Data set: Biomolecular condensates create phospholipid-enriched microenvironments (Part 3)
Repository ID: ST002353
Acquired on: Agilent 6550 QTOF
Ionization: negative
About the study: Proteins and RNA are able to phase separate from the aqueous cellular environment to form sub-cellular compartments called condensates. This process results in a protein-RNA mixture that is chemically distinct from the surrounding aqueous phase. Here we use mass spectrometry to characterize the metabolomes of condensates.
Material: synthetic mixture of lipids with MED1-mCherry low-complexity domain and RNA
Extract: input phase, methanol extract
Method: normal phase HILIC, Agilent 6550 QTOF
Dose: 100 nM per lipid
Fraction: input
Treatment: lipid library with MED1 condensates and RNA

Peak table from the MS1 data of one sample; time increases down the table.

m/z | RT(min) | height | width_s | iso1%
288.950 | 19.98 | 2.7e4 | 120 | -
369.060 | 20.15 | 3.0e4 | 125 | -
232.979 | 20.15 | 2.7e4 | 11 | -
234.158 | 20.15 | 2.5e4 | 16 | -
289.269 | 20.30 | 3.9e4 | 8 | -
453.998 | 20.40 | 2.3e4 | 14 | -
289.274 | 20.45 | 3.9e4 | 8 | -
232.979 | 20.50 | 2.2e4 | 43 | -
271.940 | 20.56 | 2.3e4 | 5 | -
351.050 | 20.61 | 3.6e4 | 159 | -
76.970 | 20.69 | 2.3e4 | 28 | -
131.035 | 20.69 | 2.3e4 | 17 | -
234.158 | 20.69 | 2.3e4 | 21 | -
289.274 | 20.74 | 3.9e4 | 15 | -
123.013 | 20.83 | 2.2e4 | 18 | -
453.998 | 21.17 | 2.3e4 | 13 | -
473.034 | 21.24 | 2.4e4 | 97 | -
76.970 | 21.29 | 2.3e4 | 24 | -
356.007 | 21.31 | 2.4e4 | 86 | -
123.013 | 21.54 | 2.3e4 | 157 | -
289.275 | 21.57 | 3.3e4 | 14 | -
76.970 | 21.82 | 2.1e4 | 109 | -
288.950 | 21.87 | 1.9e4 | 7 | -
288.950 | 22.10 | 1.7e4 | 7 | -
288.951 | 22.28 | 1.6e4 | 5 | -
232.979 | 22.40 | 2.4e4 | 145 | -
289.262 | 22.45 | 2.1e4 | 10 | -
198.955 | 22.55 | 3.5e4 | 373 | -
288.951 | 22.63 | 1.3e4 | 16 | -
273.937 | 22.70 | 3.3e4 | 162 | -
275.935 | 22.70 | 1.8e4 | 49 | -
324.190 | 22.70 | 1.3e4 | 5 | -
274.934 | 22.75 | 2.8e4 | 124 | -
648.822 | 22.76 | 2.0e4 | 62 | -
606.862 | 22.76 | 1.3e4 | 15 | -
247.940 | 22.78 | 2.0e4 | 60 | -
294.890 | 22.78 | 1.8e4 | 48 | -
168.965 | 22.78 | 1.8e4 | 54 | -
233.080 | 22.78 | 1.7e4 | 13 | -
311.902 | 22.78 | 1.7e4 | 51 | -
274.076 | 22.78 | 1.3e4 | 9 | -
438.928 | 22.78 | 1.3e4 | 7 | -
248.938 | 22.79 | 1.8e4 | 48 | -
324.189 | 22.79 | 1.3e4 | 6 | -
378.913 | 22.81 | 2.6e4 | 94 | -
455.888 | 22.81 | 1.6e4 | 32 | -
667.831 | 22.81 | 1.3e4 | 13 | -
271.940 | 22.83 | 3.6e4 | 190 | -
293.891 | 22.83 | 2.3e4 | 95 | -
341.002 | 22.84 | 1.5e4 | 18 | -
346.935 | 22.84 | 1.3e4 | 14 | -
396.919 | 22.86 | 3.1e4 | 104 | -
301.932 | 22.86 | 3.1e4 | 147 | -
647.825 | 22.86 | 1.8e4 | 42 | -
487.877 | 22.86 | 1.6e4 | 26 | -
454.888 | 22.88 | 3.9e4 | 155 | -
396.866 | 22.88 | 3.0e4 | 127 | -
499.894 | 22.88 | 2.2e4 | 59 | -
795.804 | 22.88 | 1.8e4 | 45 | -
211.134 | 22.88 | 1.3e4 | 23 | -
691.830 | 22.89 | 3.4e4 | 104 | -
590.852 | 22.89 | 2.6e4 | 76 | -
796.802 | 22.89 | 1.7e4 | 42 | -
275.165 | 22.89 | 1.6e4 | 47 | -
408.937 | 22.91 | 3.7e4 | 148 | -
365.930 | 22.91 | 2.4e4 | 100 | -
665.834 | 22.91 | 2.2e4 | 69 | -
278.929 | 22.91 | 1.3e4 | 22 | -
304.927 | 22.91 | 1.3e4 | 12 | -
260.956 | 22.93 | 2.5e4 | 122 | -
363.933 | 22.93 | 2.4e4 | 77 | -
453.892 | 22.93 | 2.1e4 | 60 | -
693.828 | 22.93 | 2.1e4 | 53 | -
406.902 | 22.93 | 1.9e4 | 48 | -
378.943 | 22.93 | 1.7e4 | 38 | -
562.857 | 22.94 | 3.9e4 | 140 | 46
290.948 | 22.94 | 3.8e4 | 209 | -
212.971 | 22.94 | 3.7e4 | 386 | -
690.833 | 22.94 | 1.8e4 | 33 | -
366.927 | 22.94 | 1.7e4 | 48 | -
376.909 | 22.94 | 1.5e4 | 28 | -
482.886 | 22.96 | 3.5e4 | 121 | -
361.898 | 22.96 | 1.9e4 | 45 | -
187.974 | 22.96 | 1.8e4 | 66 | -
234.923 | 22.98 | 3.4e4 | 194 | -
543.850 | 22.98 | 3.0e4 | 111 | -
666.831 | 22.98 | 2.5e4 | 76 | -
692.828 | 22.99 | 3.7e4 | 120 | -
497.898 | 22.99 | 3.5e4 | 104 | -
453.998 | 22.99 | 3.2e4 | 140 | -
561.860 | 22.99 | 2.6e4 | 85 | -
601.871 | 22.99 | 1.8e4 | 41 | -
381.977 | 22.99 | 1.7e4 | 41 | -
545.847 | 23.01 | 2.0e4 | 57 | -
605.861 | 23.01 | 1.4e4 | 28 | -
405.158 | 23.03 | 4.1e4 | 215 | -
602.868 | 23.03 | 2.4e4 | 64 | -
226.987 | 23.03 | 1.4e4 | 25 | -
362.895 | 23.04 | 3.8e4 | 130 | -
315.948 | 23.04 | 2.6e4 | 136 | -
330.919 | 23.04 | 2.5e4 | 91 | -
407.940 | 23.04 | 1.8e4 | 46 | -
500.887 | 23.04 | 1.7e4 | 35 | -
586.859 | 23.06 | 2.6e4 | 79 | -
137.992 | 23.06 | 1.5e4 | 32 | -
419.174 | 23.08 | 1.7e4 | 41 | -
423.916 | 23.08 | 1.5e4 | 28 | -
253.144 | 23.09 | 1.6e4 | 45 | -
330.959 | 23.09 | 1.5e4 | 29 | -
320.118 | 23.11 | 2.9e4 | 159 | -
424.912 | 23.12 | 2.4e4 | 71 | -
285.987 | 23.16 | 2.6e4 | 131 | -
312.902 | 23.16 | 1.6e4 | 45 | -
346.935 | 23.19 | 1.6e4 | 7 | -
488.052 | 23.27 | 2.0e4 | 76 | -
303.928 | 23.32 | 2.0e4 | 67 | -
486.053 | 23.32 | 1.9e4 | 66 | -
261.109 | 23.46 | 2.8e4 | 157 | -
313.055 | 23.55 | 2.0e4 | 24 | -
303.190 | 23.61 | 2.6e4 | 26 | -
233.080 | 23.74 | 3.4e4 | 141 | -
303.929 | 23.77 | 1.7e4 | 7 | -
330.919 | 23.80 | 1.8e4 | 5 | -
123.012 | 24.05 | 1.7e4 | 52 | -
290.948 | 24.12 | 1.4e4 | 9 | -
145.039 | 24.13 | 2.6e4 | 68 | -
76.970 | 24.17 | 1.7e4 | 28 | -
303.192 | 24.20 | 1.8e4 | 6 | -
274.076 | 24.20 | 1.4e4 | 10 | -
262.068 | 24.25 | 2.4e4 | 105 | -
261.073 | 24.27 | 1.4e4 | 16 | -
303.179 | 24.45 | 1.5e4 | 8 | -
247.094 | 24.73 | 3.6e4 | 99 | -
289.265 | 24.73 | 1.7e4 | 9 | -
373.009 | 24.75 | 1.9e4 | 80 | -
294.091 | 24.78 | 2.3e4 | 85 | -
226.988 | 24.81 | 1.4e4 | 16 | -
289.262 | 24.83 | 1.6e4 | 7 | -
391.007 | 25.06 | 1.3e4 | 42 | -
137.992 | 25.23 | 1.8e4 | 99 | -
152.007 | 25.24 | 2.0e4 | 99 | -
349.062 | 25.24 | 1.9e4 | 57 | -
120.977 | 25.28 | 1.2e4 | 27 | -
134.993 | 25.29 | 1.0e4 | 26 | -
167.019 | 25.31 | 1.6e4 | 63 | -
300.986 | 25.38 | 8.3e3 | 25 | -
163.988 | 25.43 | 1.8e4 | 46 | -
286.969 | 25.46 | 7.6e3 | 14 | -
663.134 | 25.49 | 7.4e3 | 18 | -
179.000 | 25.51 | 3.3e4 | 56 | -
61.017 | 25.51 | 1.4e4 | 117 | -
335.047 | 25.52 | 2.7e4 | 98 | -
166.983 | 25.52 | 6.8e3 | 20 | -
685.116 | 25.54 | 6.0e3 | 8 | -
164.985 | 25.56 | 3.4e4 | 62 | -
357.028 | 25.56 | 1.3e4 | 28 | -
641.152 | 25.56 | 9.8e3 | 20 | -
178.004 | 25.57 | 1.4e4 | 36 | -
406.026 | 25.57 | 7.2e3 | 24 | -
165.019 | 25.57 | 6.1e3 | 11 | -
182.965 | 25.57 | 6.0e3 | 11 | -
405.158 | 25.59 | 5.3e3 | 16 | -
341.008 | 25.61 | 1.0e4 | 29 | -
225.003 | 25.61 | 8.5e3 | 34 | -
343.003 | 25.61 | 5.0e3 | 17 | -
207.995 | 25.62 | 1.6e4 | 29 | -
627.137 | 25.62 | 6.9e3 | 17 | -
209.992 | 25.62 | 6.5e3 | 20 | -
210.988 | 25.64 | 9.0e3 | 24 | -
177.011 | 25.64 | 7.6e3 | 5 | -
449.165 | 25.64 | 6.4e3 | 23 | -
253.999 | 25.64 | 6.4e3 | 20 | -
311.969 | 25.64 | 5.3e3 | 9 | -
166.022 | 25.64 | 4.3e3 | 9 | -
297.006 | 25.66 | 2.2e4 | 23 | 21
353.032 | 25.66 | 9.3e3 | 63 | -
238.032 | 25.66 | 5.7e3 | 5 | -
204.943 | 25.66 | 4.6e3 | 14 | -
701.090 | 25.66 | 4.3e3 | 10 | -
355.027 | 25.67 | 1.1e4 | 21 | -
619.171 | 25.67 | 7.6e3 | 23 | -
206.998 | 25.67 | 6.6e3 | 15 | -
143.022 | 25.67 | 6.4e3 | 19 | -
308.033 | 25.67 | 6.2e3 | 5 | -
282.013 | 25.67 | 4.5e3 | 8 | -
338.021 | 25.67 | 4.3e3 | 4 | -
252.003 | 25.69 | 2.1e4 | 24 | -
295.012 | 25.69 | 1.3e4 | 21 | -
323.002 | 25.69 | 3.5e3 | 14 | -
455.007 | 25.69 | 3.4e3 | 7 | -
296.009 | 25.71 | 2.2e4 | 22 | -
309.027 | 25.71 | 2.1e4 | 21 | -
340.009 | 25.71 | 1.3e4 | 21 | -
130.994 | 25.71 | 1.1e4 | 20 | -
224.007 | 25.71 | 7.8e3 | 20 | -
281.156 | 25.71 | 7.2e3 | 5 | -
367.176 | 25.71 | 6.2e3 | 8 | -
294.017 | 25.71 | 4.9e3 | 10 | -
102.064 | 25.71 | 4.5e3 | 17 | -
310.024 | 25.72 | 3.8e4 | 20 | -
